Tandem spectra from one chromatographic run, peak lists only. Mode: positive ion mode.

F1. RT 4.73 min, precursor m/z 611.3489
ions <- data.frame(mz = c(111.0443, 120.0798, 131.0708, 133.0847, 136.0744, 137.0575, 147.0757, 153.0532, 155.0696, 163.0370, 177.0532, 177.1096, 195.1211, 199.0953, 207.0530, 217.1016, 221.1366, 229.1130, 239.1473, 243.1223, 261.1284, 277.0949, 287.1454, 305.1542, 331.1742, 349.1819, 375.1960, 393.2049, 419.2227, 437.2310, 481.2575, 586.3013, 608.3129, 608.8170, 609.3135, 609.8132),
  i = c(24, 17, 17, 86, 12, 12, 10, 10, 34, 14, 13, 32, 17, 17, 11, 12, 10, 10, 19, 19, 18, 9, 18, 25, 16, 23, 26, 16, 10, 19, 25, 12, 100, 90, 54, 19))

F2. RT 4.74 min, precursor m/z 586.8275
ions <- data.frame(mz = c(95.0474, 111.0426, 120.0787, 131.0693, 133.0852, 137.0593, 155.0685, 156.0729, 175.0951, 177.1102, 187.1400, 195.1211, 199.0937, 215.1367, 217.0993, 229.1537, 239.1482, 243.1205, 261.1336, 277.0939, 283.1721, 287.1449, 299.1356, 305.1553, 321.1235, 331.1752, 349.1784, 375.1993, 393.2061, 419.2259, 437.2335, 481.2582, 525.2803, 542.2715, 564.2947, 584.2812),
  i = c(12, 23, 12, 15, 100, 21, 33, 9, 20, 44, 9, 16, 30, 10, 13, 13, 17, 24, 10, 12, 12, 25, 12, 15, 9, 19, 23, 13, 19, 13, 15, 17, 9, 9, 16, 9))

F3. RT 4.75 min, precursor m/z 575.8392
ions <- data.frame(mz = c(111.0467, 129.1004, 133.0851, 137.0594, 155.0718, 159.0905, 163.0372, 166.0855, 173.1312, 177.1119, 185.1252, 187.1443, 215.1396, 217.1030, 221.1342, 243.1231, 255.2054, 261.1288, 268.1070, 283.1726, 286.1344, 287.1459, 305.1539, 331.1725, 349.1798, 393.2080, 437.2357, 438.2420, 481.2609, 482.2653, 525.2844, 556.3594, 557.3646, 565.2727, 569.3121, 574.2143),
  i = c(22, 39, 80, 36, 46, 38, 25, 26, 35, 22, 26, 46, 22, 46, 23, 24, 23, 39, 27, 35, 24, 29, 50, 23, 63, 100, 62, 29, 46, 21, 27, 93, 44, 25, 31, 29))

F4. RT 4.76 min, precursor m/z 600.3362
ions <- data.frame(mz = c(99.0445, 111.0429, 133.0858, 135.0713, 137.0601, 155.0707, 173.0777, 177.1120, 195.1219, 199.0980, 201.1229, 213.1237, 217.1043, 239.1501, 243.1225, 261.1316, 305.1575, 327.1997, 331.1729, 349.1846, 350.1875, 371.1645, 375.2001, 393.2087, 394.2138, 437.2353, 438.2418, 459.2173, 477.2279, 481.2650, 482.2644, 503.2460, 521.2580, 525.2886, 549.2913, 565.2817),
  i = c(12, 16, 100, 11, 16, 24, 27, 38, 10, 13, 19, 10, 30, 12, 17, 57, 45, 11, 19, 61, 16, 10, 20, 71, 15, 54, 18, 16, 15, 58, 11, 13, 13, 22, 12, 16))

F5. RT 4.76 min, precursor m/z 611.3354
ions <- data.frame(mz = c(111.0449, 113.0595, 133.0857, 137.0592, 155.0720, 156.0750, 173.0805, 177.0539, 177.1113, 188.0694, 199.0961, 217.1051, 233.0714, 243.1230, 261.1313, 287.1487, 288.1512, 305.1586, 321.1198, 349.1853, 375.2005, 393.2118, 394.2129, 437.2356, 438.2423, 481.2591, 525.2883, 547.2725, 586.3041, 586.8101, 587.3018, 608.3176, 608.8196, 609.3198, 609.8192, 611.3276),
  i = c(3, 2, 8, 2, 2, 2, 2, 2, 4, 2, 2, 4, 3, 2, 3, 2, 1, 4, 2, 4, 2, 6, 1, 4, 2, 4, 2, 1, 3, 2, 2, 22, 24, 17, 4, 100))

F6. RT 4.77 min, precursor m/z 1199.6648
ions <- data.frame(mz = c(126.0582, 127.0398, 133.0865, 134.0884, 138.0571, 163.0393, 168.0630, 177.0481, 177.1135, 204.0871, 213.1190, 226.1193, 243.1246, 244.1324, 246.1367, 274.0976, 287.1483, 288.1495, 292.1109, 292.1429, 300.9741, 326.6670, 327.1989, 366.1389, 375.2036, 398.2388, 406.1856, 407.1645, 463.2570, 486.2377, 530.2234, 532.2897, 556.9479, 575.3274, 799.4142, 1199.6641),
  i = c(1, 2, 4, 2, 2, 2, 2, 1, 2, 3, 2, 1, 2, 2, 2, 1, 1, 2, 1, 1, 2, 1, 1, 2, 2, 1, 1, 1, 1, 1, 1, 1, 1, 2, 1, 100))

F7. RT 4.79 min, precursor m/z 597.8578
ions <- data.frame(mz = c(99.0444, 111.0442, 113.0620, 129.0522, 133.0859, 134.0897, 136.0748, 137.0583, 155.0699, 166.0916, 173.0775, 177.1117, 178.1152, 195.1214, 199.0969, 217.1049, 221.1402, 229.1527, 239.1451, 243.1251, 261.1309, 287.1462, 299.1400, 300.1410, 305.1577, 349.1845, 364.1870, 393.2088, 419.2295, 437.2356, 475.1678, 481.2611, 525.2876, 569.3159, 577.3914, 595.4005),
  i = c(12, 21, 16, 11, 57, 11, 17, 17, 31, 14, 14, 37, 13, 16, 12, 36, 11, 19, 13, 10, 46, 15, 100, 26, 35, 45, 11, 36, 11, 51, 17, 39, 15, 16, 11, 10))

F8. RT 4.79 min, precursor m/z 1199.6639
ions <- data.frame(mz = c(116.8612, 130.0507, 133.0858, 137.0610, 138.0532, 148.0739, 159.0882, 163.0406, 175.0983, 177.0549, 177.1123, 204.0851, 213.0515, 215.1340, 221.1374, 230.0851, 243.0281, 243.1274, 287.1363, 294.1918, 307.1785, 326.2145, 331.1795, 332.1770, 337.1578, 366.1375, 375.1962, 403.7637, 419.2287, 440.1773, 551.6411, 555.3027, 575.3155, 1101.3911, 1132.6543, 1199.6643),
  i = c(2, 2, 6, 3, 3, 3, 2, 2, 3, 6, 3, 4, 2, 2, 2, 2, 2, 3, 2, 2, 2, 2, 3, 2, 3, 6, 2, 2, 3, 2, 2, 2, 2, 2, 2, 100))

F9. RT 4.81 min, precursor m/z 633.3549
ions <- data.frame(mz = c(111.0439, 113.0593, 120.0805, 131.0714, 133.0850, 139.0768, 155.0698, 173.0784, 175.0961, 177.1116, 195.1225, 199.0978, 217.1037, 233.0710, 243.1226, 251.0831, 261.1295, 277.0934, 287.1501, 305.1571, 331.1737, 349.1840, 389.1767, 393.2095, 419.2213, 437.2339, 438.2424, 481.2603, 507.2786, 525.2907, 565.2841, 608.8162, 630.3295, 630.8330, 631.3315, 631.8353),
  i = c(12, 5, 7, 6, 54, 8, 12, 6, 6, 24, 5, 10, 12, 5, 8, 5, 13, 5, 16, 16, 10, 15, 6, 14, 7, 16, 8, 12, 6, 8, 7, 6, 80, 100, 46, 11))

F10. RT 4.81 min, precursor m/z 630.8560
ions <- data.frame(mz = c(111.0453, 133.0856, 134.0896, 144.0743, 155.0698, 173.0775, 175.0981, 177.1115, 178.1152, 199.0960, 217.1038, 221.1388, 233.0679, 239.1476, 243.1205, 261.1294, 283.1763, 287.1491, 305.1578, 321.1191, 331.1742, 349.1829, 375.1993, 376.2013, 393.2097, 394.2150, 437.2341, 477.2245, 481.2630, 482.2632, 503.2436, 525.2889, 591.2921, 608.3174, 608.8145, 609.3087),
  i = c(26, 100, 13, 11, 30, 18, 13, 53, 12, 19, 27, 12, 17, 14, 22, 39, 13, 16, 36, 12, 22, 29, 15, 12, 37, 12, 50, 15, 36, 15, 14, 14, 15, 24, 16, 17))

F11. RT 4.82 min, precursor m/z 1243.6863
ions <- data.frame(mz = c(133.0527, 133.0858, 134.0865, 138.0538, 155.0698, 157.0819, 177.1124, 186.0785, 204.0857, 219.1254, 243.1194, 287.1520, 288.1474, 292.1014, 316.0829, 331.1701, 332.1742, 366.1437, 373.1795, 377.2352, 408.8426, 420.2349, 465.2670, 528.2003, 595.3239, 630.3365, 787.7308, 897.0217, 969.4075, 1088.4626, 1201.5544, 1235.1483, 1238.7159, 1239.7135, 1241.9871, 1243.6865),
  i = c(1, 5, 2, 5, 1, 2, 5, 2, 4, 2, 2, 2, 2, 2, 1, 4, 2, 3, 2, 2, 1, 2, 2, 1, 2, 2, 1, 2, 1, 2, 1, 1, 1, 2, 1, 100))

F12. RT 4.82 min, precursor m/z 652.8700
ions <- data.frame(mz = c(133.0856, 155.0690, 163.0378, 173.0791, 175.0950, 177.1096, 186.0847, 199.0975, 217.1061, 233.0678, 243.1190, 261.1270, 283.1770, 287.1467, 299.1385, 300.1447, 305.1551, 327.1971, 331.1748, 349.1827, 371.1668, 375.2024, 393.2105, 394.2088, 437.2316, 475.1697, 481.2596, 482.2621, 521.2585, 525.2847, 526.2922, 547.2628, 569.3160, 592.3843, 609.3071, 650.3140),
  i = c(100, 27, 59, 14, 19, 59, 15, 22, 31, 18, 22, 19, 17, 14, 66, 13, 49, 19, 15, 61, 15, 23, 48, 18, 43, 17, 58, 17, 15, 33, 25, 13, 15, 16, 14, 26))

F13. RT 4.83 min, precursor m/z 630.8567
ions <- data.frame(mz = c(109.0649, 111.0439, 113.0604, 133.0859, 137.0605, 144.0772, 155.0694, 177.1117, 195.1218, 199.0928, 217.1043, 221.1377, 233.0708, 243.1221, 261.1303, 277.0953, 287.1471, 305.1559, 331.1727, 349.1809, 375.2023, 393.2095, 394.2108, 415.1960, 433.2069, 437.2363, 438.2342, 453.2075, 463.2571, 481.2602, 503.2466, 525.2878, 547.2714, 565.2809, 569.3103, 608.3177),
  i = c(10, 21, 13, 100, 15, 9, 22, 45, 13, 15, 20, 9, 8, 15, 30, 13, 19, 47, 19, 40, 9, 43, 13, 11, 9, 49, 13, 8, 8, 42, 10, 30, 11, 9, 11, 22))

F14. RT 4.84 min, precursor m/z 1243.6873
ions <- data.frame(mz = c(127.0775, 130.0592, 133.0857, 134.0896, 144.0663, 162.0750, 163.0406, 166.0877, 177.1126, 197.0795, 204.0880, 219.1234, 219.1518, 244.1272, 248.1232, 272.1585, 274.0897, 293.1620, 331.1734, 332.0878, 332.1748, 366.1387, 419.2220, 425.1874, 433.2760, 475.1776, 494.7852, 494.8339, 805.3571, 966.4947, 987.8069, 1114.6001, 1220.0216, 1239.7255, 1240.7095, 1243.6836),
  i = c(2, 2, 7, 2, 3, 2, 2, 2, 7, 2, 4, 2, 2, 2, 2, 2, 2, 2, 5, 2, 2, 2, 2, 2, 2, 2, 2, 2, 2, 2, 2, 2, 2, 3, 2, 100))

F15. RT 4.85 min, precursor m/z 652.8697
ions <- data.frame(mz = c(99.0465, 111.0447, 113.0590, 131.0686, 133.0857, 134.0877, 137.0585, 155.0692, 163.0376, 173.0785, 175.0973, 177.1119, 178.1143, 195.1225, 199.0962, 201.1136, 217.1044, 229.1518, 233.0674, 239.1483, 243.1214, 261.1294, 287.1508, 299.1375, 300.1441, 305.1579, 331.1720, 349.1837, 371.2246, 393.2068, 419.2272, 437.2359, 481.2573, 525.2846, 591.2957, 630.3259),
  i = c(8, 14, 9, 9, 100, 6, 9, 18, 12, 12, 14, 32, 7, 10, 11, 7, 13, 10, 7, 11, 16, 14, 13, 9, 7, 16, 19, 13, 10, 21, 13, 16, 17, 9, 6, 10))

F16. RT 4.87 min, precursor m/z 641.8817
ions <- data.frame(mz = c(99.0423, 109.0644, 110.0722, 111.0439, 113.0595, 133.0858, 137.0594, 139.0730, 155.0701, 163.0366, 177.1107, 195.1229, 199.0950, 201.1200, 217.1034, 239.1492, 243.1233, 244.1242, 261.1309, 283.1749, 287.1472, 305.1578, 306.1594, 331.1738, 349.1823, 375.1989, 393.2103, 419.2287, 437.2347, 481.2607, 505.2606, 521.2576, 525.2861, 547.2819, 569.3176, 640.2642),
  i = c(12, 9, 10, 16, 14, 100, 17, 12, 30, 11, 40, 18, 21, 15, 20, 18, 15, 9, 45, 16, 17, 41, 10, 17, 39, 15, 39, 10, 68, 44, 11, 12, 29, 12, 19, 10))

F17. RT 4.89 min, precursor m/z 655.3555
ions <- data.frame(mz = c(111.0442, 133.0853, 137.0599, 155.0693, 163.0382, 173.0762, 177.1110, 195.1188, 199.0962, 217.1033, 221.1406, 239.1476, 243.1201, 261.1310, 287.1471, 305.1551, 327.1989, 331.1743, 349.1807, 371.1624, 393.2081, 394.2126, 419.2294, 437.2367, 481.2607, 482.2607, 525.2869, 526.2925, 569.3177, 570.3176, 609.3160, 652.3419, 652.8437, 653.3468, 653.8477, 655.3514),
  i = c(3, 8, 2, 2, 3, 1, 4, 1, 2, 3, 2, 2, 3, 5, 2, 5, 2, 2, 5, 1, 6, 2, 2, 6, 6, 2, 4, 1, 2, 1, 2, 24, 18, 13, 4, 100))

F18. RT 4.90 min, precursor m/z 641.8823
ions <- data.frame(mz = c(111.0446, 113.0629, 131.0691, 133.0859, 137.0572, 155.0708, 157.0842, 177.1100, 195.1213, 199.0971, 217.1038, 233.1461, 243.1238, 261.1324, 283.1743, 287.1485, 305.1562, 306.1541, 327.1993, 331.1701, 349.1841, 375.1996, 393.2117, 394.2170, 419.2336, 433.1975, 435.2169, 437.2373, 438.2384, 481.2620, 507.2719, 521.2635, 525.2880, 547.2733, 549.2894, 569.3128),
  i = c(26, 15, 13, 100, 24, 24, 14, 83, 14, 26, 32, 13, 28, 57, 17, 29, 50, 16, 16, 24, 46, 13, 56, 15, 18, 12, 14, 66, 20, 75, 16, 13, 45, 15, 15, 13))

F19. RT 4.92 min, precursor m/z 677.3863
ions <- data.frame(mz = c(111.0430, 129.1027, 131.0707, 133.0854, 134.0865, 137.0594, 144.0770, 155.0702, 173.0782, 175.0975, 177.1117, 213.1216, 217.1046, 243.1230, 244.1253, 261.1299, 287.1488, 299.1385, 302.1495, 305.1559, 331.1753, 349.1846, 375.2003, 393.2089, 419.2239, 420.2235, 437.2343, 438.2385, 481.2626, 525.2865, 526.2880, 674.3542, 674.4644, 674.8548, 675.3590, 675.8618),
  i = c(13, 9, 7, 100, 8, 12, 10, 20, 9, 10, 29, 10, 10, 14, 7, 13, 12, 8, 28, 17, 11, 18, 10, 16, 14, 6, 22, 9, 15, 11, 8, 94, 8, 65, 47, 20))

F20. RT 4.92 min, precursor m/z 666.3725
ions <- data.frame(mz = c(95.0479, 111.0445, 120.0831, 131.0691, 133.0858, 134.0901, 137.0598, 144.0758, 155.0714, 173.0762, 177.1119, 195.1201, 199.0967, 217.1041, 243.1220, 261.1304, 283.1771, 287.1493, 305.1544, 331.1729, 349.1821, 375.2028, 393.2101, 394.2074, 419.2248, 437.2345, 438.2373, 459.2206, 481.2624, 482.1913, 482.2633, 525.2880, 565.2804, 569.3110, 613.3414, 653.3287),
  i = c(14, 18, 16, 12, 100, 20, 29, 16, 15, 11, 41, 12, 16, 16, 36, 26, 14, 27, 52, 26, 40, 15, 59, 15, 15, 59, 16, 11, 47, 14, 17, 23, 15, 22, 12, 19))

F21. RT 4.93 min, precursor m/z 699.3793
ions <- data.frame(mz = c(95.0488, 110.0697, 120.0784, 133.0858, 137.0609, 155.0684, 169.0933, 169.1324, 173.0788, 177.1113, 178.1162, 197.1279, 221.1361, 243.1231, 261.1285, 287.1445, 299.1414, 305.1573, 306.1630, 313.1569, 349.1827, 371.2277, 385.2446, 393.2104, 395.2128, 415.2624, 437.2353, 481.2589, 525.2850, 569.3126, 674.3561, 696.3689, 696.8700, 697.3700, 697.8695, 699.3773),
  i = c(2, 2, 2, 14, 2, 3, 3, 2, 2, 11, 2, 3, 2, 3, 4, 3, 6, 3, 2, 3, 5, 3, 2, 4, 3, 2, 9, 3, 5, 4, 3, 21, 9, 11, 5, 100))

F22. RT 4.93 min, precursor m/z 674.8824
ions <- data.frame(mz = c(111.0430, 131.0700, 133.0857, 137.0608, 155.0689, 157.0852, 177.1120, 195.1206, 213.1228, 217.1041, 221.1372, 239.1492, 243.1215, 261.1298, 277.1003, 287.1458, 302.1492, 303.1488, 305.1580, 331.1774, 349.1826, 393.2091, 419.2249, 437.2357, 438.2396, 463.2518, 481.2616, 482.2647, 525.2880, 526.2952, 547.2753, 569.3138, 593.3074, 613.3374, 652.3395, 653.3347),
  i = c(12, 12, 100, 15, 27, 11, 47, 12, 13, 23, 14, 12, 24, 31, 12, 44, 19, 11, 42, 19, 43, 51, 18, 41, 13, 13, 47, 13, 45, 14, 12, 15, 10, 12, 23, 11))

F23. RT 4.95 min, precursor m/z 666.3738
ions <- data.frame(mz = c(111.0441, 113.0584, 133.0855, 137.0574, 144.0760, 155.0693, 166.0888, 173.0821, 175.0965, 177.1121, 195.1230, 199.0954, 217.1044, 239.1497, 243.1238, 261.1302, 262.1338, 287.1468, 305.1581, 331.1767, 349.1840, 350.1838, 393.2088, 394.2159, 419.2269, 437.2344, 438.2380, 481.2625, 482.2675, 521.2603, 523.2684, 525.2870, 526.2904, 547.2759, 565.2784, 569.3143),
  i = c(22, 19, 100, 19, 21, 25, 17, 14, 17, 63, 16, 14, 30, 19, 37, 35, 14, 27, 47, 13, 39, 15, 42, 13, 16, 77, 24, 65, 21, 13, 16, 51, 14, 12, 14, 29))

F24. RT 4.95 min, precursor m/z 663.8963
ions <- data.frame(mz = c(111.0436, 131.0691, 133.0858, 134.0878, 137.0596, 155.0728, 159.0904, 163.0395, 173.0776, 175.0950, 177.1110, 199.0963, 201.1212, 217.1054, 239.1469, 243.1202, 261.1321, 287.1439, 299.1383, 305.1553, 327.2026, 331.1739, 349.1820, 393.2085, 394.2124, 415.2521, 419.2228, 437.2359, 438.2378, 481.2621, 482.2668, 503.2369, 525.2867, 526.2911, 569.3152, 570.3177),
  i = c(13, 11, 100, 10, 19, 13, 8, 10, 13, 17, 44, 12, 11, 10, 10, 14, 19, 16, 9, 25, 8, 9, 32, 40, 9, 8, 15, 41, 12, 47, 15, 8, 25, 8, 16, 8))

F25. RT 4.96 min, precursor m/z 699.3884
ions <- data.frame(mz = c(111.0426, 122.0609, 131.0711, 133.0855, 134.0874, 137.0587, 155.0688, 156.0732, 175.0967, 177.1117, 178.1145, 195.1217, 199.0974, 225.1098, 239.1472, 243.1234, 244.1233, 283.1767, 287.1454, 305.1562, 310.2086, 327.2008, 331.1755, 349.1827, 375.2030, 393.2074, 419.2244, 437.2331, 481.2628, 526.2906, 569.3049, 696.3683, 696.8705, 697.3679, 697.8765, 699.3782),
  i = c(4, 3, 3, 29, 3, 6, 7, 3, 6, 18, 3, 4, 5, 3, 5, 5, 3, 3, 4, 4, 3, 3, 5, 3, 4, 5, 5, 4, 7, 3, 3, 12, 13, 10, 4, 100))

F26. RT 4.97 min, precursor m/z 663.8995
ions <- data.frame(mz = c(110.0705, 111.0435, 113.0605, 133.0858, 137.0579, 151.0966, 155.0710, 175.0958, 177.1126, 195.1225, 199.0970, 212.1027, 213.1270, 217.1060, 221.1390, 239.1489, 243.1262, 261.1323, 283.1754, 287.1473, 299.1360, 305.1602, 349.1843, 371.2235, 375.2036, 393.2125, 415.1948, 419.2264, 437.2372, 481.2644, 525.2878, 526.2914, 547.2764, 551.3030, 569.3162, 613.3416),
  i = c(13, 14, 13, 100, 14, 15, 25, 14, 27, 16, 17, 11, 11, 20, 18, 11, 21, 22, 17, 21, 19, 23, 23, 14, 14, 43, 12, 12, 49, 21, 40, 12, 14, 15, 15, 12))

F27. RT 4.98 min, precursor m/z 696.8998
ions <- data.frame(mz = c(111.0443, 133.0864, 137.0613, 144.0775, 155.0695, 169.0968, 173.0826, 175.0982, 177.1127, 186.1233, 195.1246, 217.1036, 221.1394, 239.1500, 243.1231, 244.1639, 261.1318, 283.1779, 287.1492, 299.1370, 305.1581, 331.1735, 341.2225, 349.1843, 350.1887, 375.2020, 393.2117, 394.2131, 437.2372, 463.2531, 481.2658, 482.2708, 525.2935, 565.2864, 569.3176, 653.3383),
  i = c(13, 100, 15, 15, 31, 10, 11, 13, 52, 22, 20, 16, 13, 12, 31, 11, 46, 12, 20, 11, 29, 24, 16, 40, 11, 15, 30, 10, 45, 13, 30, 16, 35, 12, 12, 10))

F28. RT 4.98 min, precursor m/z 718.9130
ions <- data.frame(mz = c(113.0642, 131.0721, 133.0867, 134.0891, 137.0573, 155.0710, 173.0811, 177.0544, 177.1132, 199.0985, 213.1239, 217.1081, 217.1317, 229.1578, 243.1214, 261.1311, 265.1649, 283.1768, 287.1471, 299.1405, 305.1599, 327.1997, 349.1806, 350.1926, 353.1552, 393.2106, 437.2365, 481.2628, 482.2708, 525.2878, 526.2968, 551.3083, 569.3170, 591.2867, 613.3366, 653.3400),
  i = c(15, 17, 100, 15, 15, 26, 16, 28, 43, 14, 15, 24, 20, 17, 20, 30, 26, 16, 27, 28, 21, 17, 22, 15, 14, 36, 37, 63, 14, 54, 14, 18, 20, 15, 17, 14))

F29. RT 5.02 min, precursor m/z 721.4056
ions <- data.frame(mz = c(111.0448, 113.0593, 133.0854, 134.0878, 137.0599, 144.0770, 155.0694, 157.0849, 177.0521, 177.1113, 197.1066, 199.1788, 217.1041, 221.1371, 227.1734, 239.1474, 243.1221, 261.1295, 287.1482, 305.1548, 331.1776, 349.1829, 393.2085, 419.2257, 437.2348, 463.2529, 481.2614, 525.2877, 526.2908, 559.3568, 569.3101, 609.3080, 718.3811, 718.8844, 719.3826, 719.8779),
  i = c(16, 13, 94, 11, 15, 11, 28, 11, 18, 47, 13, 11, 15, 20, 12, 12, 12, 15, 17, 21, 11, 23, 28, 13, 25, 16, 30, 22, 11, 11, 16, 12, 100, 75, 69, 22))

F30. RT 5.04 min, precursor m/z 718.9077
ions <- data.frame(mz = c(111.0431, 133.0853, 155.0695, 159.0922, 177.0513, 177.1111, 195.1204, 199.0944, 208.1037, 217.1033, 221.1375, 239.1480, 243.1197, 261.1312, 287.1461, 305.1567, 306.1609, 331.1729, 349.1834, 375.2020, 393.2080, 394.2081, 419.2231, 437.2358, 438.2363, 463.2545, 477.2278, 481.2620, 482.2625, 507.2721, 521.2538, 525.2850, 526.2924, 569.3116, 570.3220, 657.3603),
  i = c(19, 100, 11, 12, 9, 67, 15, 24, 9, 14, 15, 19, 20, 30, 20, 22, 9, 11, 42, 9, 52, 9, 11, 39, 11, 12, 10, 42, 23, 11, 12, 33, 9, 24, 9, 10))

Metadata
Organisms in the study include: Homo sapiens, Rattus norvegicus
Acquired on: maXis
Preparation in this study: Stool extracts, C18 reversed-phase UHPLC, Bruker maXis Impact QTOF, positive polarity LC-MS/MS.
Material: stool
Method: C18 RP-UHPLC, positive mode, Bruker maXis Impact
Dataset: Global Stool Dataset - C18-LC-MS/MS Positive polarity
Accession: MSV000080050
